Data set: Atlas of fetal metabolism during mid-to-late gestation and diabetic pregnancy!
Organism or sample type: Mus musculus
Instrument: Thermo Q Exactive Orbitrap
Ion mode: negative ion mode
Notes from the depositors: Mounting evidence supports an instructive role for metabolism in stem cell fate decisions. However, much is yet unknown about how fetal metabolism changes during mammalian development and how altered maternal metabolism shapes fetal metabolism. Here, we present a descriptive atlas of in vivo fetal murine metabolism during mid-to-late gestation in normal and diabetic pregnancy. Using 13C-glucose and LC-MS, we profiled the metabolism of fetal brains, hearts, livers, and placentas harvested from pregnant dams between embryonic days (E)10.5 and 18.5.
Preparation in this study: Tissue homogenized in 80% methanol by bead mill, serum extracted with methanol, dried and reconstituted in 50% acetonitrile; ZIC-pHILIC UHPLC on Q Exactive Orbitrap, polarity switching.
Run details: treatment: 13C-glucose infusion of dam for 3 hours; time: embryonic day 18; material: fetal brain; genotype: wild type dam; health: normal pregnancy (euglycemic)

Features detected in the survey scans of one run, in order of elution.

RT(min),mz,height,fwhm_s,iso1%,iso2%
13.07,293.0491,1.4e4,24,-,-
13.07,475.1597,1.4e4,20,-,-
13.07,317.0218,1.3e4,27,-,-
13.07,407.0460,1.3e4,31,-,-
13.07,485.0226,1.2e4,20,-,-
13.07,329.0691,1.2e4,24,-,-
13.07,489.1545,1.1e4,17,-,-
13.07,385.0305,1.1e4,24,-,-
13.07,94.9756,9.9e3,306,-,-
13.07,233.9224,9.1e3,83,-,-
13.13,154.9453,8.2e4,181,-,-
13.13,232.9228,6.1e4,114,-,-
13.13,222.0827,1.6e4,20,-,-
13.13,197.9560,1.1e4,153,-,-
13.13,145.0599,1.1e4,132,-,-
13.13,176.1126,9.7e3,20,-,-
13.19,216.9265,1.6e4,93,-,-
13.24,198.9524,4.2e4,212,-,-
13.24,317.8717,2.0e4,24,-,-
13.30,258.9192,2.1e4,230,-,-
13.30,184.9359,1.6e4,35,-,-
13.30,99.0068,9.7e3,51,-,-
13.36,153.0649,2.3e4,31,-,-
13.36,276.9304,2.0e4,139,-,-
13.36,152.9250,1.9e4,271,-,-
13.36,240.8689,1.2e4,139,-,-
13.41,220.9344,2.5e4,202,-,-
13.47,449.1019,1.0e5,21,25,15
13.47,182.9863,5.7e4,14,-,-
13.47,471.0836,2.0e4,17,-,-
13.53,136.9601,3.2e4,247,-,-
13.53,224.0471,2.5e4,21,-,-
13.53,178.9013,1.7e4,288,-,-
13.53,320.8936,1.2e4,165,-,-
13.53,242.9120,1.2e4,272,-,-
13.53,310.9000,9.6e3,97,-,-
13.59,94.9912,1.8e5,61,-,-
13.59,124.0054,5.0e4,121,-,-
13.59,209.1000,4.5e4,28,-,-
13.59,105.9340,2.4e4,423,-,-
13.59,192.9176,2.4e4,275,-,-
13.59,182.9959,2.0e4,17,-,-
13.59,307.0780,1.6e4,79,-,-
13.59,182.9807,1.4e4,35,-,-
13.59,249.0928,1.3e4,21,-,-
13.59,240.8879,1.1e4,292,-,-
13.59,236.9196,1.0e4,255,-,-
13.59,238.8683,9.4e3,136,-,-
13.59,293.0824,9.2e3,17,-,-
13.65,182.9897,6.5e4,35,-,-
13.65,176.9401,4.1e4,295,-,-
13.65,194.9382,1.8e4,282,-,-
13.65,290.0150,1.7e4,275,-,-
13.65,196.9267,1.6e4,224,-,-
13.65,307.9932,1.2e4,207,-,-
13.70,182.9369,6.2e4,31,-,-
13.70,158.9420,6.1e4,315,-,-
13.70,118.9496,4.9e4,268,-,-
13.70,298.9115,2.4e4,195,-,-
13.70,139.0050,2.0e4,305,-,-
13.70,180.9873,1.1e4,28,-,-
13.82,286.0113,2.3e4,250,-,-
13.88,118.9403,9.0e4,32,-,-
13.88,282.8537,5.7e4,28,-,-
13.88,182.9296,2.8e4,73,-,-
13.88,322.8458,2.0e4,21,-,-
13.88,184.9523,1.8e4,80,-,-
13.88,380.8297,1.6e4,35,-,-
13.88,278.8695,1.5e4,25,-,-
13.88,146.9190,1.2e4,21,-,-
13.88,388.8175,9.2e3,21,-,-
13.94,260.8719,1.8e5,28,-,-
13.94,300.8515,2.6e4,28,-,-
13.94,358.8479,2.3e4,28,-,-
13.94,471.9586,2.0e4,21,-,-
13.94,280.8586,1.6e4,28,-,-
13.94,378.8406,1.4e4,28,-,-
13.94,276.8456,1.4e4,28,-,-
13.94,240.8942,1.4e4,28,-,-
13.94,298.8273,1.0e4,18,-,-
13.94,273.8893,9.4e3,45,-,-
13.99,138.9303,1.8e4,25,-,-
14.05,208.9328,1.6e4,137,-,-
14.05,174.9160,1.3e4,285,-,-
14.17,180.9503,1.4e4,281,-,-
14.23,182.9792,2.4e4,21,-,-
14.23,186.9024,1.7e4,21,-,-
14.23,388.8891,9.9e3,234,-,-
14.29,158.9234,1.6e5,28,-,-
14.29,340.8375,1.2e5,28,-,-
14.29,178.9134,4.1e4,25,-,-
14.29,362.8197,3.8e4,28,-,-
14.29,358.8355,3.5e4,42,-,-
14.29,182.9473,2.5e4,35,-,-
14.29,380.8174,2.2e4,28,-,-
14.29,384.8013,2.0e4,25,-,-
14.29,320.8601,1.5e4,25,-,-
14.29,551.9248,1.2e4,21,-,-
14.29,360.8243,1.0e4,21,-,-
14.35,182.9295,2.8e4,18,-,-
14.35,438.8139,1.6e4,18,-,-
14.35,258.8900,1.5e4,224,-,-
14.35,218.8966,1.1e4,49,-,-
14.35,529.9414,9.5e3,14,-,-
14.41,215.0454,1.6e4,295,-,-
14.41,297.1510,1.5e4,322,-,-
14.47,136.9476,3.1e4,261,-,-
14.53,282.9042,1.1e4,285,-,-
14.53,266.0088,9.6e3,265,-,-
14.53,237.8694,9.5e3,139,-,-
14.58,165.9413,1.2e4,285,-,-
14.64,182.9900,6.1e4,46,-,-
14.64,123.9445,2.4e4,42,-,-
14.64,106.0392,1.1e4,35,-,-
14.70,356.8649,9.8e3,179,-,-
14.76,182.9731,2.6e4,342,-,-
14.76,182.9953,1.9e4,116,-,-
14.76,150.9361,1.0e4,251,-,-
14.82,398.8215,7.6e4,25,-,-
14.82,182.9372,5.8e4,78,-,-
14.82,209.8912,3.4e4,21,-,-
14.82,198.9069,1.6e4,21,-,-
14.82,438.8010,1.3e4,28,-,-
14.82,420.8034,1.2e4,28,-,-
14.82,420.7915,1.1e4,18,-,-
14.88,182.9292,1.9e4,35,-,-
14.88,156.9500,1.0e4,278,-,-
15.12,235.9517,2.9e4,186,-,-
15.12,172.9153,1.7e4,171,-,-
15.12,234.9244,1.4e4,241,-,-
15.17,184.9351,2.1e4,106,-,-
15.17,330.9113,1.2e4,282,-,-
15.23,132.9823,2.4e4,265,-,-
15.23,182.8965,2.1e4,14,-,-
15.29,250.0349,7.4e4,315,-,-
15.29,182.9542,6.1e4,111,-,-
15.29,268.0694,3.3e4,268,-,-
15.35,156.9376,1.3e4,285,-,-
15.41,148.9599,2.4e4,265,-,-
15.41,478.7872,1.0e4,21,-,-
15.47,206.0449,9.0e4,309,-,-
15.47,182.9294,3.7e4,53,-,-
15.53,182.9866,6.4e4,28,-,-
15.53,182.9976,1.7e4,17,-,-
15.58,416.8309,1.2e4,231,-,-
15.58,166.0291,1.1e4,315,-,-
15.58,240.0206,9.6e3,171,-,-
15.76,315.8833,1.4e4,212,-,-
15.82,123.9445,3.0e4,63,-,-
15.82,184.9870,2.1e4,144,-,-
15.82,209.0888,9.6e3,289,-,-
15.88,316.8801,1.1e4,163,-,-
15.94,182.9788,2.3e4,35,-,-
15.94,141.9644,1.8e4,296,-,-
15.94,234.9307,1.5e4,282,-,-
15.94,394.8566,1.2e4,153,-,-
16.05,406.8996,8.0e4,224,-,-
16.05,166.0757,1.0e4,322,-,-
16.11,325.1820,2.8e4,394,-,-
16.11,392.8606,2.2e4,185,-,-
16.11,76.9896,1.3e4,422,-,-
16.16,447.9928,1.2e4,184,-,-
16.16,328.8851,1.1e4,159,-,-
16.22,251.9454,2.6e4,184,-,-
16.22,407.8990,1.8e4,220,-,-
16.22,430.8701,1.2e4,234,-,-
16.22,94.9817,9.3e3,59,-,-
16.28,156.9469,1.2e4,230,-,-
16.28,272.9148,1.1e4,175,-,-
16.28,274.9170,1.0e4,138,-,-
16.34,184.9321,2.2e4,79,-,-
16.34,276.9241,1.4e4,139,-,-
16.46,212.9485,2.0e4,195,-,-
16.46,75.9928,1.2e4,306,-,-
16.51,182.9368,5.6e4,34,-,-
16.51,188.9526,1.7e4,255,-,-
16.51,292.9144,1.7e4,128,-,-
16.51,305.9923,1.5e4,275,-,-
16.51,270.8912,1.4e4,174,-,-
16.57,182.9549,6.1e4,124,-,-
16.57,414.8422,1.8e4,209,-,-
16.57,216.9139,9.2e3,251,-,-
16.63,156.9411,1.3e5,299,-,-
16.63,332.8940,3.6e4,181,16,-
16.63,252.9420,2.2e4,198,-,-
16.63,152.9692,1.2e4,268,-,-
16.63,350.8920,1.1e4,185,-,-
16.69,328.9228,1.6e5,202,16,-
16.69,140.9636,1.3e5,306,-,-
16.69,314.8839,7.6e4,205,-,-
16.69,154.9577,5.4e4,212,-,-
16.69,152.9815,2.8e4,174,-,-
16.69,158.9740,2.6e4,299,-,-
16.69,288.8933,1.8e4,226,-,-
16.69,256.8887,1.1e4,244,-,-
16.75,182.9900,6.6e4,76,-,-
16.75,280.9035,2.2e4,275,-,-
16.75,198.9476,1.5e4,184,-,-
16.75,312.9082,1.3e4,146,-,-
16.75,190.9168,1.1e4,251,-,-
16.75,173.9680,1.1e4,205,-,-
16.75,109.0388,9.5e3,158,-,-
16.81,168.9592,2.5e4,195,-,-
16.86,255.9168,1.6e4,177,-,-
16.86,214.9318,1.5e4,271,-,-
16.91,254.9173,1.4e5,216,-,-
16.91,184.9283,1.3e4,45,-,-
16.91,388.8512,1.1e4,199,-,-
16.91,232.9353,1.1e4,212,-,-
16.91,436.8237,9.4e3,82,-,-
16.97,172.9684,2.0e5,216,-,-
16.97,330.9196,1.8e4,167,-,-
16.97,254.9292,1.6e4,141,-,-
16.97,410.8325,9.2e3,114,-,-
17.03,182.9294,3.7e4,51,-,-
17.03,172.9746,2.0e4,261,-,-
17.03,192.9739,1.8e4,173,-,-
17.03,232.9477,1.6e4,131,-,-
17.03,238.8896,1.4e4,62,-,-
17.03,200.9397,1.4e4,312,-,-
17.03,290.9258,1.0e4,140,-,-
17.09,154.9702,2.7e4,142,-,-
17.09,336.8657,2.5e4,223,-,-
17.09,118.0071,1.5e4,226,-,-
17.09,288.0684,1.3e4,184,-,-
17.09,256.9142,1.1e4,226,-,-
17.09,370.8904,1.1e4,180,-,-
17.09,299.8615,1.1e4,21,-,-
17.14,156.9063,2.6e4,48,-,-
17.14,372.8737,2.0e4,191,-,-
17.14,94.9694,1.1e4,24,-,-
17.14,160.9080,1.0e4,34,-,-
17.20,330.0069,1.0e4,244,-,-
17.26,142.9612,1.9e4,305,-,-
17.32,320.8886,1.3e4,127,-,-
17.32,356.8646,1.0e4,72,-,-
17.37,182.9341,7.2e4,41,-,-
17.37,184.9848,1.8e4,34,-,-
17.43,176.9340,1.3e4,332,-,-
17.43,344.8504,9.9e3,58,-,-
17.49,354.8762,5.2e4,198,-,-
17.49,182.9961,1.7e4,72,-,-
17.49,260.9219,1.5e4,89,-,-
17.54,194.9504,1.2e5,198,-,-
17.54,182.9805,2.1e4,24,-,-
17.54,206.9355,2.0e4,229,-,-
17.54,238.9468,1.8e4,272,-,-
17.54,194.9625,1.6e4,127,-,-
17.54,332.8710,1.2e4,31,-,-
17.54,299.8854,1.2e4,41,-,-
17.60,222.9132,1.0e5,271,-,-
17.60,294.9095,4.3e4,158,-,-
17.60,376.8580,3.8e4,113,-,-
17.60,272.0170,2.9e4,292,-,-
17.60,346.8746,1.2e4,148,-,-
17.60,234.9554,9.1e3,72,-,-
17.66,180.9562,1.3e5,285,12,-
17.66,234.9430,5.1e4,75,-,-
17.66,290.0273,4.4e4,285,-,-
17.66,300.9022,1.4e4,215,-,-
17.66,520.8052,1.1e4,141,-,-
17.71,306.8952,2.7e4,51,-,-
17.71,183.0280,2.6e4,58,-,-
17.71,276.8995,2.4e4,155,-,-
17.71,248.9259,2.4e4,48,-,-
17.71,189.9567,1.8e4,292,-,-
17.71,342.8705,1.7e4,51,-,-
17.71,258.9461,1.7e4,75,-,-
17.71,224.9460,1.4e4,222,-,-
17.71,296.8803,1.3e4,134,-,-
17.71,237.1325,1.1e4,312,-,-
17.71,227.9140,1.0e4,75,-,-
17.71,304.9182,1.0e4,215,-,-
17.77,262.9061,3.9e4,54,-,-
17.77,316.8911,2.3e4,47,-,-
17.77,460.8397,1.8e4,58,-,-
17.77,323.8718,1.3e4,31,-,-
17.77,442.8280,1.2e4,30,-,-
17.83,246.9281,1.2e5,75,-,-
17.83,224.9138,5.0e4,82,-,-
17.83,146.9640,1.5e4,31,-,-
17.83,316.0426,1.3e4,244,-,-
17.83,240.1417,9.9e3,322,-,-
17.88,271.9064,9.9e3,21,-,-
17.88,229.9490,9.2e3,78,-,-
17.94,312.0091,7.4e4,58,-,-
17.94,312.8997,6.5e4,41,-,-
17.94,328.8768,6.3e4,44,-,-
17.94,377.9803,5.2e4,48,-,-
17.94,264.9066,4.1e4,44,-,-
17.94,352.8916,4.0e4,48,-,-
17.94,300.9146,3.9e4,41,-,-
17.94,434.8392,3.5e4,20,-,-
17.94,239.9277,3.0e4,20,-,-
17.94,368.8658,2.8e4,17,-,-
17.94,448.8338,2.8e4,24,-,-
17.94,330.8784,2.4e4,31,-,-
17.94,417.9726,2.3e4,34,-,-
17.94,426.8522,2.2e4,37,-,-
17.94,500.8097,2.0e4,20,-,-
17.94,286.9206,1.9e4,41,-,-
17.94,247.9102,1.6e4,37,-,-
17.94,335.8803,1.6e4,24,-,-
17.94,295.9208,1.2e4,41,-,-
17.94,355.9986,1.0e4,55,-,-
18.00,266.9274,1.1e5,58,-,-
18.00,332.8987,5.6e4,31,-,-
18.00,394.8475,5.2e4,31,-,-
18.00,306.9196,5.1e4,24,-,-
18.00,311.8889,5.1e4,20,-,-
18.00,418.8630,4.2e4,27,-,-
18.00,370.8700,3.5e4,24,-,-
18.00,378.8706,3.1e4,31,-,-
18.00,371.8680,2.7e4,14,-,-
18.00,258.9075,2.4e4,20,-,-
18.00,388.8627,2.4e4,13,-,-
18.00,318.8858,2.3e4,17,-,-
18.00,483.9437,2.0e4,20,-,-
18.00,524.8262,2.0e4,17,-,-
18.00,338.8823,2.0e4,20,-,-
18.00,304.8991,1.8e4,20,-,-
18.00,421.8469,1.6e4,13,-,-
18.00,611.9517,1.6e4,14,-,-
18.00,406.8782,1.4e4,20,-,-
18.00,527.9689,1.1e4,24,-,-
18.05,372.8908,8.7e4,20,-,-
18.05,303.9004,8.1e4,20,-,-
18.05,336.8862,7.9e4,24,-,-
18.05,356.8825,7.6e4,28,-,-
18.05,344.8744,7.4e4,24,-,-
18.05,438.8619,6.9e4,24,-,-
18.05,409.8642,6.9e4,20,-,-
18.05,291.8933,6.8e4,24,-,-
18.05,389.8678,6.3e4,20,-,-
18.05,250.9187,5.5e4,20,-,-
18.05,364.8705,5.4e4,24,-,-
18.05,417.8523,4.9e4,20,-,-
18.05,478.8540,4.8e4,27,-,-
18.05,283.9046,3.5e4,20,-,-
18.05,376.8634,2.6e4,31,-,-
18.05,346.8854,2.5e4,17,-,-
18.05,436.8415,2.5e4,24,-,-
18.05,182.9442,1.9e4,24,-,-
18.05,589.9076,1.8e4,20,-,-
18.05,606.7742,1.6e4,14,-,-
18.05,412.8830,1.5e4,14,-,-
18.11,495.8313,6.8e4,27,-,-
18.11,462.8459,5.9e4,24,-,-
18.11,366.8825,5.8e4,24,-,-
18.11,442.8492,5.6e4,24,-,-
18.11,397.8563,5.2e4,20,-,-
18.11,333.8961,5.0e4,21,-,-
18.11,419.8635,4.8e4,31,-,-
18.11,450.8384,4.8e4,34,-,-
18.11,399.8672,4.2e4,17,-,-
18.11,386.8780,4.1e4,28,-,-
18.11,373.8825,4.1e4,27,-,-
18.11,452.8493,3.8e4,21,-,-
18.11,556.8016,3.7e4,31,-,-
18.11,470.8333,3.7e4,13,-,-
18.11,384.8733,3.3e4,24,-,-
18.11,503.8200,3.2e4,34,-,-
18.11,576.7975,2.8e4,28,-,-
18.11,523.8156,2.6e4,28,-,-
18.11,101.9790,2.5e4,48,-,-
18.11,313.9003,2.4e4,28,-,-
18.11,472.8461,2.4e4,27,-,-
18.11,210.0785,2.2e4,34,-,-
18.11,396.8585,2.2e4,17,-,-
18.11,621.7899,2.2e4,14,-,-
18.11,694.7567,2.2e4,28,-,-
18.11,320.9007,2.0e4,20,-,-
18.11,544.8242,1.4e4,13,-,-
18.11,221.1803,1.2e4,134,-,-
18.17,505.8305,6.5e4,18,-,-
18.17,515.8274,5.9e4,21,-,-
18.17,548.8121,5.4e4,21,-,-
18.17,652.7852,4.8e4,31,-,-
18.17,485.8348,4.3e4,28,-,-
18.17,568.8088,3.7e4,24,-,-
18.17,644.7798,3.2e4,18,-,-
18.17,439.8595,2.9e4,18,-,-
18.17,674.7693,2.6e4,24,-,-
18.17,591.7983,2.3e4,28,-,-
18.17,482.8228,1.7e4,58,-,-
18.17,735.7463,1.7e4,18,-,-
18.17,131.0694,1.4e4,555,-,-
18.22,484.8470,1.3e5,31,-,-
18.22,802.7341,1.0e5,21,-,-
18.22,401.3667,9.6e4,28,-,-
18.22,908.6995,9.6e4,28,-,-
18.22,453.8467,9.6e4,28,-,-
18.22,314.8976,9.2e4,31,-,-
18.22,707.7634,9.1e4,24,-,-
18.22,601.7986,7.1e4,28,-,-
18.22,696.7698,6.4e4,21,-,-
18.22,866.7094,5.2e4,21,-,-
18.22,749.7553,5.2e4,21,-,-
18.22,666.2753,4.5e4,24,78,-
18.22,558.8122,4.1e4,21,-,-
